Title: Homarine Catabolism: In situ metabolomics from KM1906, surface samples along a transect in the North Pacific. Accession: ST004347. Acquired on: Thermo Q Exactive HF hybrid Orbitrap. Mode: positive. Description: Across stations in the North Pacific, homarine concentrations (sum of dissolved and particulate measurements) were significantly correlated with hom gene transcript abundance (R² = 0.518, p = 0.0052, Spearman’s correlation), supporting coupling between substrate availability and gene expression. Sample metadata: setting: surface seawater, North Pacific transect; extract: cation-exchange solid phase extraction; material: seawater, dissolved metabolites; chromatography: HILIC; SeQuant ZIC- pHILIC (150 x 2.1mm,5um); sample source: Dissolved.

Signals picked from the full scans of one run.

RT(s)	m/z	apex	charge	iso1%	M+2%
7	110.060	6.4e4	-	-	-
8	110.072	3.7e4	-	-	-
8	192.944	3.1e4	-	-	-
9	122.060	4.2e4	-	-	-
9	388.212	3.9e4	-	-	-
9	144.081	3.9e4	-	-	-
10	365.104	5.9e4	-	-	-
10	410.161	5.1e4	-	-	-
10	136.112	4.4e4	-	-	-
10	95.019	4.2e4	-	-	-
10	382.130	3.3e4	-	-	-
10	196.080	3.2e4	-	-	-
10	436.177	3.0e4	-	-	-
11	312.229	6.1e4	-	-	-
11	141.113	6.1e4	-	-	-
11	179.064	4.2e4	-	-	-
11	112.051	3.3e4	-	-	-
11	382.082	2.8e4	-	-	-
12	96.056	3.9e4	-	-	-
13	77.039	4.3e4	-	-	-
13	325.080	2.5e4	-	-	-
13	134.097	2.4e4	-	-	-
14	358.234	2.9e4	-	-	-
14	186.185	2.4e4	-	-	-
15	91.051	4.1e4	-	-	-
15	275.277	2.1e4	-	-	-
15	242.223	2.1e4	-	-	-
16	84.058	3.2e4	-	-	-
18	139.988	4.9e4	-	-	-
18	159.092	2.0e4	-	-	-
18	355.368	1.8e4	-	-	-
18	240.232	1.7e4	-	-	-
18	154.086	1.5e4	-	-	-
18	130.065	5.9e4	-	-	-
18	289.248	2.7e4	-	-	-
18	183.030	2.5e4	-	-	-
18	72.045	1.8e4	-	-	-
18	81.053	1.7e4	-	-	-
18	123.092	1.6e4	-	-	-
18	140.082	1.4e4	-	-	-
19	152.128	2.0e4	-	-	-
19	171.102	2.0e4	-	-	-
19	170.154	1.8e4	-	-	-
19	170.118	1.7e4	-	-	-
19	144.077	1.7e4	-	-	-
19	157.086	1.7e4	-	-	-
19	452.295	1.5e4	-	-	-
20	437.345	1.6e4	-	-	-
21	383.114	2.1e4	-	-	-
21	537.166	1.9e4	-	-	-
21	105.070	1.7e4	-	-	-
21	182.118	1.5e4	-	-	-
21	169.086	1.5e4	-	-	-
21	138.091	1.5e4	-	-	-
22	189.149	1.4e4	-	-	-
23	184.038	2.9e4	-	-	-
23	427.140	2.3e4	-	-	-
23	381.384	2.3e4	-	-	-
23	129.091	2.3e4	-	-	-
23	202.144	2.0e4	-	-	-
23	108.045	2.0e4	-	-	-
23	359.205	1.8e4	-	-	-
23	230.175	1.6e4	-	-	-
24	104.107	1.7e4	-	-	-
24	330.264	1.6e4	-	-	-
24	482.405	1.5e4	-	-	-
25	338.056	2.7e4	-	-	-
25	278.211	1.6e4	-	-	-
25	159.102	1.6e4	-	-	-
25	371.327	1.6e4	-	-	-
25	102.067	1.4e4	-	-	-
26	288.113	4.9e4	-	-	-
26	113.071	2.3e4	-	-	-
26	158.093	2.0e4	-	-	-
26	208.155	1.4e4	-	-	-
27	255.075	3.2e4	-	-	-
27	109.076	2.8e4	-	-	-
27	71.050	2.4e4	-	-	-
27	186.185	2.4e4	-	-	-
27	243.207	2.2e4	-	-	-
27	188.128	1.9e4	-	-	-
27	165.139	1.7e4	-	-	-
27	230.065	1.4e4	-	-	-
28	416.373	1.5e4	-	-	-
28	149.014	1.5e4	-	-	-
28	153.102	1.4e4	-	-	-
29	166.975	1.8e4	-	-	-
30	211.169	1.7e4	-	-	-
31	154.123	1.8e4	-	-	-
32	249.185	1.7e4	-	-	-
32	246.243	1.5e4	-	-	-
33	356.279	2.5e4	-	-	-
33	227.357	2.3e4	-	-	-
33	181.015	2.0e4	-	-	-
33	262.144	1.9e4	-	-	-
33	157.097	1.6e4	-	-	-
33	93.070	1.5e4	-	-	-
34	164.107	1.6e4	-	-	-
34	123.081	1.5e4	-	-	-
35	97.992	1.9e4	-	-	-
35	83.086	1.7e4	-	-	-
35	431.384	1.6e4	-	-	-
36	243.055	3.1e4	-	-	-
36	270.038	1.9e4	-	-	-
36	104.037	1.6e4	-	-	-
36	264.160	1.5e4	-	-	-
36	377.244	1.5e4	-	-	-
37	256.059	2.2e4	-	-	-
37	287.121	1.6e4	-	-	-
37	497.970	1.6e4	-	-	-
37	420.332	1.6e4	-	-	-
38	172.097	1.7e4	-	-	-
38	366.373	1.5e4	-	-	-
39	334.310	1.7e4	-	-	-
39	399.394	1.6e4	-	-	-
40	141.113	7.0e4	-	-	-
40	227.353	1.8e4	-	-	-
40	170.154	1.7e4	-	-	-
40	60.058	1.5e4	-	-	-
40	140.011	1.4e4	-	-	-
41	186.953	2.6e4	-	-	-
42	381.384	1.4e4	-	-	-
42	182.027	1.4e4	-	-	-
43	168.946	2.3e4	-	-	-
43	384.146	2.2e4	-	-	-
43	230.916	1.7e4	-	-	-
43	216.067	1.6e4	-	-	-
43	258.279	1.5e4	-	-	-
44	227.201	2.0e4	-	-	-
44	416.373	1.8e4	-	-	-
44	159.102	1.7e4	-	-	-
44	193.095	1.7e4	-	-	-
44	157.122	1.7e4	-	-	-
44	126.066	1.7e4	-	-	-
44	124.112	1.6e4	-	-	-
44	184.108	1.5e4	-	-	-
45	154.086	1.7e4	-	-	-
46	314.148	3.0e4	-	-	-
46	382.877	2.0e4	-	-	-
46	371.327	1.9e4	-	-	-
46	124.076	1.5e4	-	-	-
46	197.154	1.5e4	-	-	-
47	228.123	1.5e4	-	-	-
47	268.155	1.5e4	-	-	-
48	436.342	5.6e4	1	38	-
48	339.088	2.7e4	-	-	-
48	123.081	1.8e4	-	-	-
48	129.091	1.7e4	-	-	-
48	211.169	1.7e4	-	-	-
48	325.080	1.6e4	-	-	-
48	306.181	1.5e4	-	-	-
48	304.175	1.5e4	-	-	-
49	708.512	4.1e4	-	-	-
49	318.028	3.1e4	-	-	-
49	536.166	2.9e4	-	-	-
49	212.165	1.4e4	-	-	-
50	425.267	1.7e4	-	-	-
50	316.285	1.5e4	-	-	-
50	213.064	1.4e4	-	-	-
50	142.004	1.4e4	-	-	-
50	138.066	2.4e4	-	-	-
50	264.159	1.7e4	-	-	-
51	227.347	1.8e4	-	-	-
51	158.093	1.4e4	-	-	-
52	288.253	2.0e4	-	-	-
52	318.300	1.9e4	-	-	-
52	227.212	1.6e4	-	-	-
53	151.096	2.0e4	-	-	-
53	246.243	1.5e4	-	-	-
54	188.128	1.6e4	-	-	-
55	166.050	1.7e4	-	-	-
55	226.211	1.4e4	-	-	-
57	208.935	2.2e4	-	-	-
57	154.086	1.5e4	-	-	-
58	131.162	1.6e4	-	-	-
58	195.138	1.5e4	-	-	-
58	144.102	1.4e4	-	-	-
59	399.395	2.1e4	-	-	-
59	234.918	2.0e4	-	-	-
59	227.201	1.6e4	-	-	-
59	270.038	1.6e4	-	-	-
59	263.042	1.4e4	-	-	-
60	273.254	2.2e4	-	-	-
60	149.014	1.7e4	-	-	-
61	133.064	1.7e4	-	-	-
62	105.074	5.4e4	-	-	-
62	172.097	1.7e4	-	-	-
62	88.022	1.6e4	-	-	-
62	359.205	1.6e4	-	-	-
62	230.916	1.5e4	-	-	-
63	258.279	1.9e4	-	-	-
63	482.405	1.8e4	-	-	-
64	71.050	2.2e4	-	-	-
64	227.339	1.9e4	-	-	-
64	278.211	1.6e4	-	-	-
64	65.027	1.7e4	-	-	-
64	264.160	1.6e4	-	-	-
65	216.067	1.8e4	-	-	-
66	199.049	2.1e4	-	-	-
67	399.891	1.7e4	-	-	-
67	228.123	1.6e4	-	-	-
68	142.004	1.8e4	-	-	-
70	117.066	1.9e4	-	-	-
71	278.903	1.9e4	-	-	-
71	420.332	1.5e4	-	-	-
72	212.033	2.5e4	-	-	-
72	101.116	1.5e4	-	-	-
73	278.202	1.4e4	-	-	-
74	275.277	1.6e4	-	-	-
75	271.274	1.4e4	-	-	-
77	353.936	2.5e4	-	-	-
77	360.180	1.9e4	-	-	-
77	210.028	1.6e4	-	-	-
77	391.961	1.5e4	-	-	-
77	371.327	1.5e4	-	-	-
78	144.081	4.5e4	-	-	-
78	110.072	3.9e4	-	-	-
78	231.159	3.7e4	-	-	-
78	111.067	3.2e4	-	-	-
78	256.165	2.6e4	-	-	-
78	355.368	2.4e4	-	-	-
78	139.050	2.1e4	-	-	-
78	208.191	1.9e4	-	-	-
78	170.154	1.9e4	-	-	-
78	215.164	1.7e4	-	-	-
78	185.154	1.7e4	-	-	-
78	304.285	1.7e4	-	-	-
78	334.310	1.6e4	-	-	-
78	382.877	1.6e4	-	-	-
78	226.211	1.6e4	-	-	-
78	108.045	1.5e4	-	-	-
78	198.149	1.5e4	-	-	-
78	663.454	1.5e4	-	-	-
78	197.154	1.5e4	-	-	-
78	157.170	1.4e4	-	-	-
78	97.040	6.2e4	-	-	-
78	69.045	5.7e4	-	-	-
78	120.056	4.9e4	-	-	-
78	107.061	4.1e4	-	-	-
78	85.051	3.9e4	-	-	-
78	123.055	3.6e4	-	-	-
78	84.056	3.2e4	-	-	-
78	106.065	3.2e4	-	-	-
78	206.140	2.5e4	-	-	-
78	97.051	2.5e4	-	-	-
78	98.060	2.4e4	-	-	-
78	121.051	2.3e4	-	-	-
78	159.022	2.2e4	-	-	-
78	89.060	2.2e4	-	-	-
78	134.096	2.2e4	-	-	-
78	208.170	1.8e4	-	-	-
78	164.107	1.8e4	-	-	-
78	151.087	1.7e4	-	-	-
78	208.181	1.5e4	-	-	-
79	111.056	3.8e4	-	-	-
79	113.071	2.1e4	-	-	-
79	71.050	2.0e4	-	-	-
79	126.066	1.9e4	-	-	-
79	165.139	1.9e4	-	-	-
79	104.107	1.8e4	-	-	-
80	304.248	2.4e4	-	-	-
80	186.185	2.3e4	-	-	-
80	124.112	1.5e4	-	-	-
81	183.102	1.9e4	-	-	-
81	340.348	1.6e4	-	-	-
81	102.067	1.6e4	-	-	-
81	100.040	1.4e4	-	-	-
82	316.285	1.9e4	-	-	-
82	288.253	1.6e4	-	-	-
82	263.041	1.5e4	-	-	-
82	148.087	1.5e4	-	-	-
83	399.109	2.3e4	-	-	-
83	126.075	2.0e4	-	-	-
83	234.134	1.7e4	-	-	-
83	172.097	1.5e4	-	-	-
84	158.096	2.6e4	-	-	-
84	475.297	2.3e4	-	-	-
85	251.223	1.6e4	-	-	-
85	124.039	1.4e4	-	-	-
85	160.153	1.4e4	-	-	-
86	335.011	6.3e4	-	-	-
86	628.195	4.5e4	1	40	47
86	84.058	2.8e4	-	-	-
86	463.130	2.3e4	-	-	-
86	141.983	2.0e4	-	-	-
86	703.214	2.0e4	-	-	-
86	151.096	1.7e4	-	-	-
86	153.077	1.6e4	-	-	-
87	554.176	5.1e4	1	43	-
87	702.214	2.7e4	-	-	-
87	776.232	2.0e4	-	-	-
87	216.067	1.6e4	-	-	-
87	198.149	1.5e4	-	-	-
88	480.157	3.5e4	-	-	-
88	106.053	3.5e4	-	-	-
88	389.111	3.3e4	-	-	-
88	189.148	1.7e4	-	-	-
88	60.081	1.5e4	-	-	-
88	357.098	1.5e4	-	-	-
88	302.305	1.5e4	-	-	-
89	297.082	2.6e4	-	-	-
90	223.063	3.2e4	-	-	-
90	60.058	1.9e4	-	-	-
90	172.097	1.8e4	-	-	-
90	193.095	1.7e4	-	-	-
91	364.196	5.8e4	-	-	-
91	319.139	4.6e4	-	-	-
91	312.040	2.6e4	-	-	-
91	473.265	2.6e4	-	-	-
91	330.264	2.4e4	-	-	-
91	382.130	1.9e4	-	-	-
91	394.352	1.6e4	-	-	-
91	488.301	1.6e4	-	-	-
92	307.096	1.9e4	-	-	-
92	327.008	2.8e4	-	-	-
92	329.005	2.6e4	-	-	-
93	277.128	3.5e4	-	-	-
93	97.992	1.6e4	-	-	-
94	246.149	3.2e4	-	-	-
94	328.223	2.0e4	-	-	-
94	218.211	1.8e4	-	-	-
94	242.223	1.7e4	-	-	-
95	280.175	6.3e4	-	-	-
95	293.196	6.1e4	-	-	-
95	261.121	5.9e4	-	-	-
95	308.207	4.1e4	-	-	-
95	269.147	3.7e4	-	-	-
95	266.160	3.6e4	-	-	-
95	294.155	3.3e4	-	-	-
95	185.154	2.9e4	-	-	-
95	272.222	2.6e4	-	-	-
95	241.144	2.4e4	-	-	-
95	228.150	2.1e4	-	-	-
95	164.971	1.6e4	-	-	-
96	279.180	6.8e4	-	-	-
96	213.148	6.0e4	-	-	-
96	250.165	5.6e4	-	-	-
96	258.206	5.4e4	-	-	-
96	322.186	5.1e4	-	-	-
96	287.179	4.0e4	-	-	-
96	233.175	3.5e4	-	-	-
96	199.169	3.3e4	-	-	-
96	239.164	3.1e4	-	-	-
96	302.196	3.0e4	-	-	-
96	249.206	2.9e4	-	-	-
96	234.170	2.7e4	-	-	-
96	205.144	2.3e4	-	-	-
96	282.170	2.3e4	-	-	-
96	270.206	2.2e4	-	-	-
96	227.102	1.8e4	-	-	-
96	264.180	1.7e4	-	-	-
96	343.154	1.6e4	-	-	-
97	316.188	5.4e4	-	-	-
97	294.191	4.1e4	-	-	-
97	286.201	3.9e4	-	-	-
97	221.154	3.3e4	-	-	-
97	254.139	2.7e4	-	-	-
97	258.054	2.2e4	-	-	-
98	310.222	7.1e4	-	-	-
98	244.191	6.6e4	-	-	-
98	171.138	6.5e4	-	-	-
98	272.143	5.3e4	-	-	-
98	324.238	4.5e4	-	-	-
98	229.072	4.1e4	-	-	-
98	261.110	3.9e4	-	-	-
98	113.060	2.9e4	-	-	-
98	246.134	2.7e4	-	-	-
98	256.191	2.7e4	-	-	-
98	469.939	2.7e4	-	-	-
98	250.201	2.5e4	-	-	-
98	292.175	1.7e4	-	-	-
99	157.122	6.4e4	-	-	-
99	199.133	6.1e4	-	-	-
99	109.065	5.9e4	-	-	-
99	313.996	5.7e4	-	-	-
99	272.186	5.2e4	-	-	-
99	354.099	5.1e4	-	-	-
99	244.154	4.9e4	-	-	-
99	326.254	4.7e4	-	-	-
99	255.159	4.7e4	-	-	-
99	391.961	3.5e4	-	-	-
99	211.169	3.2e4	-	-	-
99	282.191	2.6e4	-	-	-
99	316.212	2.3e4	-	-	-
99	236.149	2.3e4	-	-	-
99	222.170	2.2e4	-	-	-
99	298.238	2.1e4	-	-	-
99	404.207	1.7e4	-	-	-
100	211.133	6.2e4	-	-	-
100	197.154	4.7e4	-	-	-
100	216.123	4.4e4	-	-	-
100	250.051	4.4e4	-	-	-
100	255.102	4.3e4	-	-	-
100	155.047	3.4e4	-	-	-
100	237.091	3.3e4	-	-	-
100	304.175	3.0e4	-	-	-
100	318.191	2.9e4	-	-	-
100	209.117	2.8e4	-	-	-
100	135.081	2.7e4	-	-	-
100	142.004	2.5e4	-	-	-
